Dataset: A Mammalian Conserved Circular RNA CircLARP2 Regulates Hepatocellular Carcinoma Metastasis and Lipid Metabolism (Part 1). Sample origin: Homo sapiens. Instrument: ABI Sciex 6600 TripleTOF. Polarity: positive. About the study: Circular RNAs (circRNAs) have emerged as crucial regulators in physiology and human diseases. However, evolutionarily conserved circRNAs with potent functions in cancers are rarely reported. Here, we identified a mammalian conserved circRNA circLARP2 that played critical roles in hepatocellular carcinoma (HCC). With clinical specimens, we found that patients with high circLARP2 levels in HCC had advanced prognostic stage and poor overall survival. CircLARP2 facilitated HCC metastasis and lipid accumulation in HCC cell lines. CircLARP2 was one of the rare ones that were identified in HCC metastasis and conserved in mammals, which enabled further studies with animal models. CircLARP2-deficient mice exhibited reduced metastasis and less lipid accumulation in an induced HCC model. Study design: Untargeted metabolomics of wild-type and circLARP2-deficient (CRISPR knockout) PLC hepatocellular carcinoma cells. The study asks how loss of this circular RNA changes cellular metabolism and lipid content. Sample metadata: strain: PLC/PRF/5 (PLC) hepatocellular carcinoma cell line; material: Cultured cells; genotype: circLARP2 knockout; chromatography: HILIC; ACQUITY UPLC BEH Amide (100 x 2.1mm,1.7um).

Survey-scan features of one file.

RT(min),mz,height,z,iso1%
8.71,661.367,4.1e3,-,-
8.71,80.974,2.6e3,-,-
8.71,612.623,2.5e3,-,-
8.72,781.332,9.2e3,-,-
8.72,503.314,4.2e3,-,-
8.72,1074.700,3.1e3,-,-
8.73,355.150,5.3e3,-,-
8.73,612.696,4.6e3,-,-
8.73,360.186,2.8e3,-,-
8.73,170.058,2.5e3,-,-
8.74,146.980,4.5e3,-,-
8.75,428.105,4.7e3,-,-
8.75,249.052,2.7e3,-,-
8.76,111.054,2.5e3,-,-
8.76,1074.076,2.5e3,-,-
8.77,189.159,1.0e4,-,-
8.77,242.640,3.9e3,-,-
8.79,147.112,7.7e3,-,-
8.79,176.120,5.1e3,1,16
8.79,428.035,3.5e3,-,-
8.80,859.071,7.1e3,-,-
8.80,298.097,5.7e3,1,14
8.80,258.106,4.2e3,-,-
8.80,1073.452,3.3e3,-,-
8.82,232.168,8.7e3,1,19
8.82,183.507,7.1e3,-,-
8.82,953.852,5.7e3,-,-
8.82,264.050,4.0e3,-,-
8.82,258.917,3.2e3,-,-
8.82,369.251,2.7e3,-,-
8.82,192.033,2.4e3,-,-
8.82,428.246,2.6e3,-,-
8.82,427.103,1.4e4,-,-
8.82,203.148,7.8e3,-,-
8.82,1073.340,5.9e3,-,-
8.82,149.022,3.6e3,-,-
8.82,93.044,2.8e3,-,-
8.82,189.178,2.3e3,-,-
8.82,660.672,2.3e3,-,-
8.83,858.973,7.2e3,-,-
8.83,717.814,3.7e3,-,-
8.83,326.013,3.2e3,-,-
8.84,780.883,1.5e4,-,-
8.84,715.894,1.1e4,-,-
8.84,858.770,1.0e4,-,-
8.84,780.794,8.7e3,-,-
8.84,298.186,6.7e3,-,-
8.84,780.613,4.9e3,-,-
8.84,1075.956,4.6e3,-,-
8.84,1076.217,2.9e3,-,-
8.84,662.751,2.5e3,-,-
8.84,782.783,2.4e3,-,-
8.85,715.816,8.7e3,-,-
8.85,780.975,8.3e3,-,-
8.85,954.294,7.6e3,-,-
8.85,780.699,7.4e3,-,-
8.85,1073.466,7.1e3,-,-
8.85,715.639,5.5e3,-,-
8.85,782.796,5.1e3,-,-
8.85,660.898,4.4e3,-,-
8.85,1073.593,4.1e3,-,-
8.85,717.729,2.8e3,-,-
8.85,717.978,2.8e3,-,-
8.85,157.078,2.3e3,-,-
8.85,349.245,2.3e3,-,-
8.86,953.972,5.9e3,-,-
8.86,660.752,4.3e3,-,-
8.86,860.968,4.0e3,-,-
8.86,954.525,3.6e3,-,-
8.86,428.030,3.5e3,-,-
8.86,956.301,3.4e3,3,159
8.86,118.085,2.8e3,-,-
8.86,1076.080,2.7e3,-,-
8.86,716.393,2.3e3,-,-
8.87,1073.213,7.6e3,-,-
8.87,954.189,6.7e3,-,-
8.87,660.830,6.6e3,-,-
8.87,954.077,6.2e3,3,118
8.87,860.877,5.7e3,-,-
8.87,401.141,5.3e3,-,-
8.87,956.526,3.4e3,-,-
8.87,438.236,3.3e3,-,-
8.87,1072.953,2.9e3,-,-
8.87,1073.721,2.4e3,-,-
8.88,858.672,9.5e3,-,-
8.88,781.160,3.8e3,-,-
8.88,717.564,3.8e3,-,-
8.88,717.821,3.2e3,-,-
8.88,858.468,3.1e3,1,16
8.88,858.581,2.7e3,-,-
8.88,717.896,2.3e3,-,-
8.88,781.069,6.0e3,-,-
8.88,861.168,3.3e3,-,-
8.88,858.568,3.1e3,-,-
8.88,782.972,2.5e3,-,-
8.88,859.174,2.2e3,-,-
8.89,953.962,7.1e3,-,-
8.89,715.725,6.9e3,-,-
8.89,716.068,5.2e3,-,-
8.89,1073.086,4.8e3,-,-
8.89,861.070,3.4e3,-,-
8.89,447.243,3.2e3,-,-
8.89,717.652,2.9e3,-,-
8.89,780.605,2.7e3,-,-
8.89,192.029,2.5e3,-,-
8.89,348.066,2.5e3,-,-
8.91,858.869,8.7e3,-,-
8.91,715.983,8.5e3,-,-
8.91,859.084,5.8e3,-,-
8.91,954.311,5.2e3,-,-
8.91,717.637,4.5e3,-,-
8.91,782.704,2.5e3,-,-
8.91,1073.101,2.4e3,-,-
8.91,1076.093,2.3e3,-,-
8.92,130.086,6.9e3,-,-
8.92,371.653,3.4e3,-,-
8.92,249.056,2.7e3,-,-
8.92,205.086,2.5e3,-,-
8.92,355.153,7.1e3,-,-
8.92,716.142,5.0e3,-,-
8.92,1076.212,2.6e3,-,-
8.92,176.123,5.4e3,-,-
8.92,782.882,3.5e3,-,-
8.92,686.283,2.6e3,1,60
8.92,1075.837,2.5e3,-,-
8.93,170.091,1.2e4,-,-
8.93,1072.957,3.0e3,-,-
8.93,284.034,2.3e3,-,-
8.94,348.071,2.6e3,-,-
8.95,157.060,4.9e3,-,-
8.95,437.903,4.7e3,-,-
8.95,296.114,4.0e3,-,-
8.95,205.083,3.2e3,-,-
8.95,686.274,3.1e3,-,-
8.95,343.142,1.3e4,-,-
8.95,186.077,1.0e4,-,-
8.95,111.093,2.6e3,-,-
8.96,250.092,1.4e4,-,-
8.96,203.151,6.9e3,-,-
8.96,781.075,2.6e3,-,-
8.97,343.643,4.1e3,-,-
8.97,74.097,3.9e3,-,-
8.97,309.165,2.6e3,-,-
8.97,343.645,5.6e3,-,-
8.97,369.138,3.3e3,-,-
8.98,223.072,3.6e3,-,-
8.98,326.011,2.9e3,-,-
8.98,158.093,2.8e3,-,-
8.98,400.144,1.6e4,-,-
8.98,176.120,7.1e3,-,-
8.98,656.351,3.2e3,2,62
8.98,251.093,2.9e3,-,-
8.98,157.080,2.6e3,-,-
8.99,298.093,6.2e3,-,-
8.99,264.045,3.6e3,1,13
8.99,146.980,3.0e3,-,-
9.00,427.101,9.9e3,-,-
9.00,326.016,2.5e3,-,-
9.00,194.115,2.3e3,-,-
9.00,111.090,3.3e3,-,-
9.00,858.964,2.3e3,-,-
9.01,349.241,2.5e3,-,-
9.01,685.277,1.1e4,1,30
9.01,203.147,5.4e3,-,-
9.01,447.579,4.0e3,-,-
9.01,242.640,3.3e3,-,-
9.02,298.185,6.3e3,-,-
9.02,437.900,4.0e3,-,-
9.02,170.056,3.3e3,-,-
9.02,369.143,2.7e3,-,-
9.02,192.032,2.3e3,-,-
9.02,124.084,5.4e3,-,-
9.03,344.144,2.3e3,-,-
9.03,447.243,3.2e3,-,-
9.03,222.028,3.1e3,-,-
9.03,686.277,3.0e3,-,-
9.04,369.146,2.3e3,-,-
9.05,298.094,5.9e3,-,-
9.05,74.096,4.2e3,-,-
9.05,343.143,1.2e4,-,-
9.05,189.158,4.2e3,-,-
9.05,218.184,4.0e3,-,-
9.05,157.081,2.6e3,-,-
9.05,348.070,2.5e3,-,-
9.05,780.888,2.4e3,-,-
9.05,338.340,2.4e3,-,-
9.06,249.050,3.5e3,-,-
9.06,118.086,2.3e3,-,-
9.06,251.094,2.3e3,-,-
9.06,582.207,3.2e3,-,-
9.06,83.060,2.6e3,-,-
9.07,401.139,5.6e3,-,-
9.07,205.084,3.0e3,-,-
9.08,438.238,2.8e3,-,-
9.09,389.121,4.2e3,-,-
9.10,401.145,4.6e3,-,-
9.10,258.110,3.4e3,-,-
9.11,343.146,1.2e4,-,-
9.11,359.186,7.8e3,-,-
9.11,447.246,2.7e3,-,-
